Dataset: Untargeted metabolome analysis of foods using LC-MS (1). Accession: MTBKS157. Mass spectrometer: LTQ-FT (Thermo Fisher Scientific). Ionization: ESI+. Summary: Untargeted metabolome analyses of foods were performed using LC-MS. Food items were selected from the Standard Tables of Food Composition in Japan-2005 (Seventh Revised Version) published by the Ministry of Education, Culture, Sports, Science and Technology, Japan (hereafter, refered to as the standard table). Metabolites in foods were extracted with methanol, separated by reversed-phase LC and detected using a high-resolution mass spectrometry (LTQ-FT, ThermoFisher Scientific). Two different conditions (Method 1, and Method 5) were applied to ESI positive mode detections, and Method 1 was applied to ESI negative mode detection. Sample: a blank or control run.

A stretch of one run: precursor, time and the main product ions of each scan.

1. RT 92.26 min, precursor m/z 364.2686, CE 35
strong (>30%): 346.2482
medium (5-30%): 164.9673 316.0733 241.1329 355.3924 201.1692 347.0557 193.1275 132.9582 250.8900 194.8986 297.0829 291.9825 306.8129 332.8044 323.6914 184.8933 175.1484 315.0573 126.9788 140.9813 152.0613

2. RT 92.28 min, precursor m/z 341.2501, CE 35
strong (>30%): 325.3136
medium (5-30%): 307.1670
weak (<5%): 249.0601 301.3062 150.9495 247.2459 175.0684 185.1938 292.9967

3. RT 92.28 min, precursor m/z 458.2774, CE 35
strong (>30%): 440.2486 439.4110
medium (5-30%): 440.9416 412.2440 306.9753 427.3019 408.8828 372.3622 316.1498 417.2891 162.8569 423.3302 196.8719 305.2218 302.2202 313.0031 404.4440 167.1484 343.8757 421.6531 386.7883 350.2960

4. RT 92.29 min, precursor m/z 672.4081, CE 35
strong (>30%): 655.1697
medium (5-30%): 551.3016
weak (<5%): 567.2855 463.2490 653.3723 373.2697 417.1227

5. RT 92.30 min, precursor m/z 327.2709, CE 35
strong (>30%): 310.2325
medium (5-30%): 296.9960 279.1844 311.2317 282.1335
weak (<5%): 250.2150 144.0705 319.2883 157.9265 228.1591 240.1070 213.1965 110.8457

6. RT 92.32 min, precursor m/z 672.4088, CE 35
strong (>30%): 655.3496
medium (5-30%): 551.3106 653.6890 373.2142 654.6622
weak (<5%): 567.5060

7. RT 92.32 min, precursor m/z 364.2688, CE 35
strong (>30%): 347.2005 346.2149 277.0563
medium (5-30%): 137.1193 118.9515 124.8931 311.2011 333.1888 218.0023 318.6584 264.9751 294.1373 319.9050 113.0119 153.0555 148.9622 134.8758 320.8305 244.9666
weak (<5%): 273.1756 254.3046 345.2661

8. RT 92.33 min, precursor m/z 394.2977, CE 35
strong (>30%): 165.1593 341.2010 281.9431 182.1543 304.1110 199.1999
medium (5-30%): 130.9601

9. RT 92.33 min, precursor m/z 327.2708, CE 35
strong (>30%): 310.2110
medium (5-30%): 297.1404 279.2899 311.0504 250.1623
weak (<5%): 287.2799 231.1717 130.8803 284.2746 214.0787 249.1563 225.9558

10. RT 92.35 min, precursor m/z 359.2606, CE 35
strong (>30%): 341.2757 251.2524
medium (5-30%): 265.2222
weak (<5%): 186.9729 253.3077 233.1734 315.3226 134.9142

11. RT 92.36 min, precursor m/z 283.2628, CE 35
strong (>30%): 265.1858 247.1688
medium (5-30%): 225.0892 149.0837 135.1201 109.0135 163.0629 239.2470 183.1015 124.9624 100.9681 97.0064 165.1398
weak (<5%): 120.9915 94.9704 199.0892 150.9380 111.0716 176.9345 207.2359 123.0636 107.1207

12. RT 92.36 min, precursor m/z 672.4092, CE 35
strong (>30%): 655.1390
medium (5-30%): 551.1911 463.4070 505.2514
weak (<5%): 605.4630 507.1290 610.7918 655.8477 544.6346 223.0196 373.0752

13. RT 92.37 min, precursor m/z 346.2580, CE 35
strong (>30%): 328.3100 279.3159 329.0693 310.1147
medium (5-30%): 293.1274 225.2368 183.0094 134.9615 177.1573 219.2501 251.2491 160.9762 154.9902 116.8623 167.1458 203.0810 261.2770 194.9800 289.3233 221.0667 136.8386
weak (<5%): 127.0366

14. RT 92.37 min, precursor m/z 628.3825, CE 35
strong (>30%): 611.1992
medium (5-30%): 507.1996 504.8807
weak (<5%): 417.3400 610.3602 203.0940 373.0923 523.4570 609.5203 375.4370 579.1674 401.2313 309.1389

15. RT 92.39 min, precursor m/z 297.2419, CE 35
strong (>30%): 279.2549
medium (5-30%): 239.2039 197.0298
weak (<5%): 237.2650 221.0996 195.1818 255.2408 225.0630

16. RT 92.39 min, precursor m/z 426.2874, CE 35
strong (>30%): 408.2078
medium (5-30%): 336.2921 407.4816 391.3540 409.3073 281.0335 207.1752 380.1323 321.7443 395.2273 271.2606 177.0767 365.2194 397.2481 371.2154
weak (<5%): 379.1212 396.2047 389.9887 250.9919 386.0825 314.3038 366.9828

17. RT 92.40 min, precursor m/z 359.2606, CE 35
strong (>30%): 341.2664
medium (5-30%): 251.2383 265.3238
weak (<5%): 323.2271 187.1469 246.8377 137.0651 233.1508

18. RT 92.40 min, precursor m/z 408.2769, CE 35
strong (>30%): 390.1136 390.8973
medium (5-30%): 286.9294 372.6897 265.1342 323.3872 174.8574 209.2202 377.3104 144.8511 221.0743 364.4032 362.0470 189.0194 225.1859 305.1252 295.3083 387.6572 187.0601 327.3266
weak (<5%): 126.8993 319.1125

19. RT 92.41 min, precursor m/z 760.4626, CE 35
strong (>30%): 743.3384
medium (5-30%): 639.2103 637.2388 655.2244
weak (<5%): 610.9895 551.4559 309.2108 621.6119 441.0825 374.9995

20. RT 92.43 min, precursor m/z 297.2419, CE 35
strong (>30%): 279.1872
medium (5-30%): 239.2664
weak (<5%): 261.2624 197.0341 153.0030 221.1884 237.0970 255.2144

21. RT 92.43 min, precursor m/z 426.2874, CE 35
strong (>30%): 408.2530
medium (5-30%): 391.0368 390.2890 389.0720 281.1208 380.2105 296.3386 145.1904 137.1398 355.0460 339.0057 230.8833 364.7950 266.1626 357.4152 332.3808 348.4321 406.2262 155.0833
weak (<5%): 245.2152 186.0832 187.7979

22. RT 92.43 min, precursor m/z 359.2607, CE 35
strong (>30%): 341.2336
medium (5-30%): 251.2796 265.1999
weak (<5%): 323.3274 187.1811 247.2724 315.3013 135.1085

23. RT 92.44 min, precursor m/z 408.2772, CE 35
strong (>30%): 390.3763 286.7701 372.8993 359.1546 354.9778
medium (5-30%): 367.1357 209.1153 391.1614 273.1306 281.1422 377.1214 341.3126 318.7595 201.0685 329.2091 295.1665 343.3588 265.1358 151.0551 120.9365 291.1151 167.0133

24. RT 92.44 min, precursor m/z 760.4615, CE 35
strong (>30%): 743.2952
medium (5-30%): 373.2209 639.2637 417.2139
weak (<5%): 636.9420 445.3434 341.1263 725.4734 654.8368 507.3645

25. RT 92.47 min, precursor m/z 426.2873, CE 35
strong (>30%): 408.1176
medium (5-30%): 336.2272 339.3818 332.3308 354.1675 380.3904 391.3121 366.3427 389.9194 395.3365 215.9961 237.1107 408.7769 182.9844 209.8001 235.0197 326.3248 376.9488 255.2843 268.2667 383.3752 229.2383

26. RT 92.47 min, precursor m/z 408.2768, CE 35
strong (>30%): 391.3941 372.4376 389.6623 390.7268 359.1304
medium (5-30%): 137.1078 287.0481 354.9919 163.1323 297.1890 207.1977

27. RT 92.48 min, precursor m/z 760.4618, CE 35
strong (>30%): 743.4068
medium (5-30%): 742.7578 639.2318 373.2919 595.2861 321.2192 550.8548 699.5648
weak (<5%): 714.7885 281.2427 441.1044 524.3563 636.9681 494.5186 399.2182 611.4621 479.3354 670.6620 427.4760 615.4639 313.0360 431.3217

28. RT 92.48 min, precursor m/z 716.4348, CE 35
strong (>30%): 699.3126
medium (5-30%): 595.1893
weak (<5%): 373.2120 655.2172 611.4471 559.1064

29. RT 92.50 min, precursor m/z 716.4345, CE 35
strong (>30%): 699.3101 595.1751
medium (5-30%): 641.3062 444.5425 551.0472 373.3842 387.1305 399.1877 572.4611 462.9961 611.3049
weak (<5%): 547.2920 220.9644 313.1857 331.1271 512.4937 309.2325 681.6488 255.0550 253.2900

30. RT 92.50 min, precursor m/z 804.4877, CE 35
strong (>30%): 787.3575 683.3965
medium (5-30%): 699.2486 416.7258 353.1037 373.3746 311.0546 251.1387 327.0275 415.3051 489.3771
weak (<5%): 427.4411 779.9072 374.7786 611.2850 551.1890 417.3824

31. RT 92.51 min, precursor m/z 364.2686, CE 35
strong (>30%): 346.2563 347.1640
medium (5-30%): 355.8435 237.1620 315.1111 140.9762 217.1840 329.1815 126.9681 307.9245 111.0572 259.2981 238.0633 322.7800
weak (<5%): 213.1632 285.0847 295.1598 306.0017 319.9801 105.0087 269.3106 183.1815

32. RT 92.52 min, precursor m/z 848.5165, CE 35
strong (>30%): 831.3293
medium (5-30%): 812.6039 727.3322 744.7465 574.4647 255.1877 766.7112 353.2598
weak (<5%): 373.1544 604.2963 441.1049 417.0388 830.0215 802.3805

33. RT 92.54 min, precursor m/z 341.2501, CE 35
strong (>30%): 323.2948
medium (5-30%): 305.2581 169.1022
weak (<5%): 160.9205 135.0661 229.1190 143.0543 266.7946 205.1497 130.9084

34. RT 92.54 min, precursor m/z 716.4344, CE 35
strong (>30%): 699.3071
medium (5-30%): 595.2061 373.3439 611.4346
weak (<5%): 530.5391 655.2176 498.4875 507.0363

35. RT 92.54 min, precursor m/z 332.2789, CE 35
strong (>30%): 279.2695 314.1566 315.0230
medium (5-30%): 164.8522 239.1082 181.0548 167.1786 247.0718 261.7780 241.1995 255.1875 151.1490 207.2233 287.0424 301.1650 243.8299
weak (<5%): 215.0380 329.7304 297.3666 162.9890 109.0035 139.9451

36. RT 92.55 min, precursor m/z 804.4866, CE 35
strong (>30%): 787.3096
medium (5-30%): 682.9590 329.2824 311.1984 385.8464 567.3834
weak (<5%): 532.6490 683.6006 637.0662 616.7094 577.1626 551.3175 299.0026 309.0098 760.4429 507.4236 489.4043 624.0833 373.4115 295.2645 353.3417 548.8174

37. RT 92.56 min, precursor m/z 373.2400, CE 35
strong (>30%): 355.2492 279.3076
medium (5-30%): 281.2932 354.3680 297.3240 243.2622 331.8180 172.9808 166.0228 235.9334 288.0511 342.0481
weak (<5%): 215.0020 357.1367 194.9654 237.1722 187.0237 327.2842 269.1381 324.2878 196.9211 171.1346

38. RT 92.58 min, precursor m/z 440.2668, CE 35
strong (>30%): 422.1108
medium (5-30%): 404.8500 403.3087 402.3154 277.0380 329.7697 353.1753 369.7831 263.0699 258.9285 225.2567 339.3563 195.1895 145.0201 183.0312 423.3636 138.8849 304.1545 357.3114 363.3111 236.8252 243.0977

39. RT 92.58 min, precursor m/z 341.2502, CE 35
strong (>30%): 323.2468
medium (5-30%): 247.2761 305.3615 187.0445 273.2170
weak (<5%): 173.0541 135.0980 255.1527 165.0660 310.0251 158.9572 285.2997 182.8799 323.8592 296.0631 237.2892 108.9731 215.0806 270.9478 205.0276 200.8975 313.3843

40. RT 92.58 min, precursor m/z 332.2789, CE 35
strong (>30%): 315.1524 279.0631 314.2523 283.0970
medium (5-30%): 155.0069 167.0717 300.9870 297.0016 320.9872 229.1779 238.8867 127.0304 182.9855 114.8814 255.0266 268.2800 190.1846 213.1729 239.8805 261.1735 132.9553 202.9806

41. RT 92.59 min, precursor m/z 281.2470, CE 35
strong (>30%): 245.2252 263.3141 239.2165
medium (5-30%): 182.9457 147.1323 133.1190 149.1220 168.8076 139.1021 216.9973 135.0282 107.0686 235.2676 219.1126 163.1505
weak (<5%): 239.9789 121.1624 197.2093 181.1342 122.9775 124.8363 211.2254

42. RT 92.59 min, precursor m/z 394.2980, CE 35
strong (>30%): 376.2036 359.3503 377.0645 131.1262
medium (5-30%): 293.1805 252.1203 167.0220 362.8279 327.0473 375.1155 187.2271 284.2500 331.1971 350.9727 340.1354 156.8249 206.9137 378.9454 320.2881 353.0202 171.8821 203.2279

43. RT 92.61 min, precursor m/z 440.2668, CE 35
strong (>30%): 422.3205 357.2481
medium (5-30%): 353.3760 421.6784 404.8205 161.1288 199.0852 193.2007 365.9606 253.7988 185.1488 369.2321 393.8293 399.4362 397.0316 330.1374 425.2046 285.2555 259.2632 349.0732 152.9669 314.1151

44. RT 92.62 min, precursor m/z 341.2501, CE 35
strong (>30%): 323.3353
medium (5-30%): 173.0603
weak (<5%): 135.0303 210.9732 305.3319 168.9727 295.2027 158.9607 143.0297

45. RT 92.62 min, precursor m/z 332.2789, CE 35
strong (>30%): 279.3302 283.0593
medium (5-30%): 229.2184 211.1616 272.2266 165.1536 221.1836 109.0714 241.1731 168.9569 220.2072 110.9518 237.1226 243.2223 251.1325

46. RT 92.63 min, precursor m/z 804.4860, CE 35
strong (>30%): 787.2932
medium (5-30%): 683.3135 373.1244 549.1313 611.3654 785.6588
weak (<5%): 417.2641 687.3767 340.9430 590.3563 637.3220 327.4073 743.5352 488.0442 352.9994 593.3890 603.3442 639.4166 420.3591

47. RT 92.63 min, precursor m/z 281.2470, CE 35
strong (>30%): 263.1786 245.3008
medium (5-30%): 168.8757 137.1431 139.0282 235.2318 149.0613 141.0861 205.2495 116.0543 98.9534 250.1448
weak (<5%): 174.0048 277.8318 222.9992 179.1472 155.0489 130.9915 203.1606

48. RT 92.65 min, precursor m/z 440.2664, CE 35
strong (>30%): 422.2947 394.1815
medium (5-30%): 425.3521 261.2902 360.4019 281.2431 185.0855 405.0229 397.2519 353.4086 171.1172 231.1345 172.9521 373.2085 292.3397 245.2938 391.2823 159.0631 168.8264 132.9399
weak (<5%): 131.0546 314.1117

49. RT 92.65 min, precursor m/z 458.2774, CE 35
strong (>30%): 408.2943 440.4369 409.2228 439.1190 342.0906 162.9589 254.7399 174.1940
medium (5-30%): 215.1944 439.7433 205.0009 441.5247

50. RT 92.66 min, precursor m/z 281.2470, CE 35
strong (>30%): 245.2345 263.2528 239.2343
medium (5-30%): 205.1910 183.0723 137.1000 169.1081 161.1400 133.0645 94.9194 146.9272 175.0650
weak (<5%): 193.0670 235.0729 139.1718 181.1865 99.1335 199.1375 141.1061 106.8654 134.9612 108.8755

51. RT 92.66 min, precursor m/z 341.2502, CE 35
strong (>30%): 325.2582
medium (5-30%): 307.3296
weak (<5%): 170.9902 249.2096 175.1544 301.1905 123.0856 149.0454 294.2607 193.0246 124.9711 109.0606

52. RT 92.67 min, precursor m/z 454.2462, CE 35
strong (>30%): 436.2450 363.8995
medium (5-30%): 413.1094 400.8656 200.9393 408.9479 211.1324 170.9666 397.2636 299.1808 387.1630 155.0049 408.1402 368.1896 365.2336 353.3506 190.9194 405.0305 225.1406 149.1559 362.3480
weak (<5%): 277.3215

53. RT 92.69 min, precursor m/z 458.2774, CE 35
strong (>30%): 440.2858 422.9168
medium (5-30%): 149.0278 355.3496 426.9429 159.0296 251.0799 203.0690 299.9770 341.3690 439.0556 253.1144
weak (<5%): 349.3182 195.1274 279.1771 187.0128

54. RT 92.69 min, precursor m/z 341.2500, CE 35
strong (>30%): 325.2974
weak (<5%): 122.8940 307.2648 334.7897 199.1064 111.1528 175.0525 241.0712

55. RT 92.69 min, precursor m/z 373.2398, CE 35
strong (>30%): 355.2477
medium (5-30%): 326.9590 279.3181 281.0970 156.9282 337.2166 257.2744 356.3387 161.1442 251.1591 338.4034 219.0199 328.8770 344.7932 283.2502 172.8250 118.8873 184.9407
weak (<5%): 240.1289 291.0770 205.2020 214.9393

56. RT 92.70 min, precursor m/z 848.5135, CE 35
strong (>30%): 831.2427
medium (5-30%): 830.1045 811.7532 699.4246 726.9100 372.9968 328.8910 400.7844 505.1273 551.0876
weak (<5%): 513.5720 359.0547 743.5903 681.6531 663.0591 427.3350 595.6329 309.1639 290.0302 417.1174 441.3252

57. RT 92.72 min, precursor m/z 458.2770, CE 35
strong (>30%): 191.0562 440.2839 304.1288
medium (5-30%): 354.3527 441.4915 161.0280 207.1789

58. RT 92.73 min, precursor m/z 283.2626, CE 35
strong (>30%): 265.1734 247.1761
medium (5-30%): 135.0293 225.0731 239.2787 109.0571 121.0186 100.9344 96.9493
weak (<5%): 266.1126 114.9733 107.1052 167.1805 149.0667 136.9837 177.0797 171.1668 95.0133 209.0654 191.1545 197.1181 241.2318

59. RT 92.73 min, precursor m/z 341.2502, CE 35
strong (>30%): 325.2191
medium (5-30%): 301.2391
weak (<5%): 249.1715 123.1351 247.2929 175.0212

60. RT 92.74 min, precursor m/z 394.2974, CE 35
strong (>30%): 358.9369 225.8009 353.3116 345.0975 206.2509 149.0310 212.9144 348.1335 377.3391 131.0884 219.1176 269.0697 147.1432 267.1825 357.1978 366.8004
medium (5-30%): 363.0622 279.7971 217.9265 122.9846 337.8189 216.8711

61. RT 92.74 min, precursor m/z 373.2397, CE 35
strong (>30%): 355.3550
medium (5-30%): 279.0569 313.2230 239.2629 329.2246 337.2436 345.1721 357.1023
weak (<5%): 311.1655

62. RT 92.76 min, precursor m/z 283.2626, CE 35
strong (>30%): 265.2229
medium (5-30%): 224.8886 247.3128 149.1603 135.1434 95.0388 176.8176 151.0201 241.0947 115.1400
weak (<5%): 143.1860 228.9897 210.9221 171.2223 196.9858 163.0272 199.0432 136.8175

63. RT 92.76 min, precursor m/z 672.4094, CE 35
strong (>30%): 655.2017
medium (5-30%): 551.1168 472.3553
weak (<5%): 550.2256 373.1819 637.1745 622.5981 653.7357 430.9362 611.2388
